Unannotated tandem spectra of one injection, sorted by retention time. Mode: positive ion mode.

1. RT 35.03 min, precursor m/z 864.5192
peaks = [(95.085, 0.07), (123.116, 0.05), (155.011, 0.04), (173.081, 0.05), (184.073, 1.00), (310.311, 0.06), (341.305, 0.50), (395.316, 0.12), (439.342, 0.50), (479.370, 0.08), (639.496, 0.06), (681.505, 0.26), (723.514, 0.07), (805.502, 0.07)]

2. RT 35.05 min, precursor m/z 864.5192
peaks = [(341.391, 0.50), (439.433, 1.00), (562.529, 0.25), (580.428, 0.25), (602.563, 0.12), (652.524, 0.18), (698.560, 0.15), (723.709, 0.24), (780.768, 0.11), (805.669, 0.36), (821.780, 0.13), (830.768, 0.16), (832.724, 0.11), (846.677, 0.54)]

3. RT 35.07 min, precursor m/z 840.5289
peaks = [(184.045, 0.10), (227.201, 0.06), (392.444, 0.08), (655.793, 0.28), (681.737, 0.10), (699.682, 0.37), (700.632, 0.07), (717.753, 0.05), (781.652, 0.38), (796.841, 0.06), (797.639, 0.15), (804.700, 0.20), (806.764, 0.11), (822.689, 1.00)]

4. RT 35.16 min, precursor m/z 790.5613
peaks = [(183.978, 0.43), (364.339, 0.04), (605.627, 0.75), (649.717, 0.16), (650.637, 0.04), (690.581, 0.05), (692.617, 0.04), (731.600, 0.06), (747.777, 0.04), (754.668, 0.06), (756.679, 0.16), (758.705, 0.04), (772.646, 1.00), (773.563, 0.04)]

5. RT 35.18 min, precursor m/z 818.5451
peaks = [(183.991, 0.11), (392.367, 0.08), (505.525, 0.06), (628.580, 0.05), (633.643, 0.08), (677.634, 0.12), (678.648, 0.06), (759.670, 0.25), (760.657, 0.06), (766.747, 0.08), (775.580, 0.07), (782.653, 0.13), (784.744, 0.26), (800.645, 1.00)]

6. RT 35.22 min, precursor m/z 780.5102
peaks = [(146.982, 0.07), (184.073, 1.00), (341.230, 0.04), (341.305, 0.06), (342.309, 0.05), (512.241, 0.07), (513.245, 0.08), (514.248, 0.05), (597.488, 0.13), (639.500, 0.09), (721.482, 0.08), (761.494, 0.09), (762.500, 0.10), (780.509, 0.78)]

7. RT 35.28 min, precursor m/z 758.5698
peaks = [(183.991, 1.00), (520.399, 0.05), (617.690, 0.11), (740.643, 0.14)]

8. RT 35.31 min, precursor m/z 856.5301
peaks = [(425.403, 0.36), (439.470, 0.13), (548.470, 0.16), (679.720, 0.22), (681.780, 0.14), (697.692, 0.63), (715.732, 0.38), (797.735, 0.25), (804.730, 0.23), (813.705, 0.16), (820.663, 0.45), (822.769, 0.41), (824.780, 0.25), (838.700, 1.00)]

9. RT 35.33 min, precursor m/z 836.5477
peaks = [(184.073, 1.00), (185.077, 0.06), (240.139, 0.08), (340.227, 0.07), (341.305, 0.19), (367.264, 0.09), (412.154, 0.08), (651.535, 0.13), (653.473, 0.27), (678.413, 0.50), (695.481, 0.13), (760.493, 0.07), (777.469, 0.08), (778.501, 0.45)]

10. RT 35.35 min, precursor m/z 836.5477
peaks = [(184.057, 0.04), (341.398, 0.03), (367.388, 0.03), (651.632, 0.87), (678.547, 0.33), (695.767, 0.06), (736.630, 0.03), (748.655, 0.11), (749.661, 0.04), (760.654, 0.04), (777.672, 0.23), (778.658, 1.00), (793.656, 0.07), (818.776, 0.19)]

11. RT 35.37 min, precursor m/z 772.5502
peaks = [(184.015, 1.00), (409.390, 0.03), (504.477, 0.03), (532.426, 0.04), (614.169, 0.07), (631.692, 0.23), (674.548, 0.03), (713.547, 0.06), (714.621, 0.03), (722.865, 0.03), (729.717, 0.03), (736.939, 0.03), (754.748, 0.44), (755.737, 0.04)]

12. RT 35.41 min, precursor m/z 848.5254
peaks = [(95.049, 0.05), (99.044, 0.09), (129.055, 0.10), (151.112, 0.15), (155.010, 0.04), (157.050, 0.04), (173.081, 1.00), (184.073, 0.75), (201.076, 0.19), (219.086, 0.23), (294.316, 0.19), (341.304, 0.06), (392.292, 0.36), (665.515, 0.06)]

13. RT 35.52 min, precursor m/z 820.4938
peaks = [(184.057, 0.14), (364.332, 0.56), (536.521, 0.09), (582.488, 0.07), (637.721, 0.08), (654.571, 0.09), (661.907, 0.05), (679.661, 0.20), (697.736, 0.08), (761.600, 1.00), (762.665, 0.08), (777.609, 0.21), (784.798, 0.12), (802.679, 0.68)]

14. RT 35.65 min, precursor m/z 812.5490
peaks = [(184.033, 0.13), (364.370, 0.06), (611.671, 0.05), (627.698, 1.00), (629.747, 0.11), (643.639, 0.06), (671.697, 0.10), (724.599, 0.41), (735.645, 0.08), (752.855, 0.05), (753.665, 0.49), (780.848, 0.05), (794.681, 0.34), (795.733, 0.12)]

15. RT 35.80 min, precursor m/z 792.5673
peaks = [(183.932, 0.53), (551.513, 0.08), (607.688, 0.17), (651.698, 0.36), (694.698, 0.13), (733.665, 0.10), (734.676, 0.10), (740.712, 0.07), (749.513, 0.08), (756.616, 0.11), (758.670, 0.28), (760.667, 0.08), (774.663, 1.00), (775.637, 0.07)]

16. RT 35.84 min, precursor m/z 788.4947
peaks = [(183.993, 1.00), (184.965, 0.04), (364.297, 0.12), (532.545, 0.03), (602.677, 0.04), (603.663, 0.69), (616.568, 0.05), (647.591, 0.20), (688.672, 0.05), (729.621, 0.22), (738.828, 0.03), (756.617, 0.05), (769.859, 0.06), (770.672, 0.86)]

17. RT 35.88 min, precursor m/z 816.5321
peaks = [(184.033, 0.24), (296.133, 0.05), (392.348, 0.21), (407.268, 0.06), (425.304, 0.06), (530.427, 0.04), (631.779, 0.05), (657.681, 0.04), (675.654, 0.23), (757.679, 0.09), (764.692, 0.07), (780.759, 0.09), (782.662, 0.32), (798.722, 1.00)]

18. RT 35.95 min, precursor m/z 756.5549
peaks = [(183.995, 1.00), (364.337, 0.02), (367.331, 0.04), (393.353, 0.04), (516.442, 0.03), (573.554, 0.03), (615.493, 0.11), (697.544, 0.12), (738.715, 0.17)]

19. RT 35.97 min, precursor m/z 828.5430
peaks = [(341.402, 0.04), (521.602, 0.05), (561.578, 0.47), (643.009, 0.04), (643.689, 1.00), (687.648, 0.05), (728.665, 0.06), (730.722, 0.06), (740.707, 0.03), (769.561, 0.12), (778.736, 0.02), (796.688, 0.07), (810.689, 0.19)]

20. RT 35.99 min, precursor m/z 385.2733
peaks = [(91.048, 0.20), (117.050, 0.23), (145.100, 0.16), (147.106, 0.22), (159.146, 0.19), (169.141, 0.16), (175.143, 0.22), (185.158, 0.21), (187.175, 0.20), (223.134, 0.20), (293.091, 0.17), (324.389, 0.23), (325.111, 0.16), (367.340, 1.00)]

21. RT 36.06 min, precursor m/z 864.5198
peaks = [(341.417, 0.40), (439.447, 1.00), (453.456, 0.10), (465.520, 0.08), (485.505, 0.22), (562.448, 0.17), (580.533, 0.25), (626.525, 0.16), (698.515, 0.34), (706.648, 0.07), (723.736, 0.23), (805.683, 0.20), (821.525, 0.07), (846.781, 0.27)]

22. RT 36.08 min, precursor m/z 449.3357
peaks = [(184.132, 0.08), (291.231, 0.09), (298.758, 0.07), (375.142, 0.07), (385.442, 0.14), (387.350, 0.13), (389.441, 0.36), (391.435, 0.07), (403.675, 0.09), (413.463, 0.13), (416.998, 0.09), (431.529, 1.00), (433.409, 0.10), (440.233, 0.09)]

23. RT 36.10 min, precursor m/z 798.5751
peaks = [(183.989, 0.20), (389.276, 0.04), (392.335, 0.13), (407.271, 0.15), (558.471, 0.04), (639.668, 0.04), (657.666, 0.14), (658.626, 0.05), (698.583, 0.07), (738.599, 0.08), (739.583, 0.11), (754.714, 0.03), (762.654, 0.11), (780.619, 1.00)]

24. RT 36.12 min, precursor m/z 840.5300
peaks = [(184.021, 0.14), (392.413, 0.08), (431.420, 0.07), (572.216, 0.09), (655.621, 0.36), (681.768, 0.13), (699.800, 0.46), (700.627, 0.25), (780.822, 0.16), (781.773, 0.47), (797.740, 0.08), (804.786, 0.16), (806.721, 0.11), (822.696, 1.00)]

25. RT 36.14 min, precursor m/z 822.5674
peaks = [(184.071, 0.10), (392.377, 0.04), (431.303, 0.07), (637.719, 0.07), (639.623, 0.13), (681.692, 0.13), (762.496, 0.05), (763.622, 1.00), (764.644, 0.04), (779.539, 0.05), (786.616, 0.07), (790.630, 0.10), (804.625, 0.55), (822.565, 0.04)]

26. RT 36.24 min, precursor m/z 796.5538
peaks = [(184.006, 0.10), (530.368, 0.02), (613.618, 0.12), (655.581, 0.14), (698.645, 0.05), (737.588, 1.00), (738.493, 0.03), (778.651, 0.25)]

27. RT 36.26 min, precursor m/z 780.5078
peaks = [(184.013, 0.26), (341.336, 0.08), (342.360, 0.09), (389.317, 0.08), (495.343, 0.08), (496.328, 0.09), (512.366, 0.10), (513.343, 0.15), (514.355, 0.08), (639.617, 0.50), (682.647, 0.06), (721.598, 0.41), (761.697, 0.17), (762.672, 1.00)]

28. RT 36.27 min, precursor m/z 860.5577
peaks = [(184.073, 1.00), (185.076, 0.06), (341.305, 0.20), (364.222, 0.04), (536.235, 0.05), (631.435, 0.11), (655.495, 0.04), (677.467, 0.12), (687.515, 0.08), (744.455, 0.07), (755.425, 0.06), (772.406, 0.05), (784.490, 0.06), (802.499, 0.21)]

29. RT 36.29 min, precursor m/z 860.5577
peaks = [(341.299, 0.20), (687.685, 0.12), (719.607, 0.24), (744.616, 0.15), (784.646, 0.20), (790.675, 0.16), (801.643, 0.38), (802.627, 1.00), (808.784, 0.20), (814.676, 0.15), (824.674, 0.18), (826.676, 0.36), (828.712, 0.23), (842.626, 0.97)]

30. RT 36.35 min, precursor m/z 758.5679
peaks = [(184.020, 1.00), (184.960, 0.06), (502.488, 0.02), (617.655, 0.14), (740.623, 0.11)]

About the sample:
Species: Papio anubis
MS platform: LTQ Orbitrap Velos (Thermo Scientific)
Material: fetal cardiac tissue
Title: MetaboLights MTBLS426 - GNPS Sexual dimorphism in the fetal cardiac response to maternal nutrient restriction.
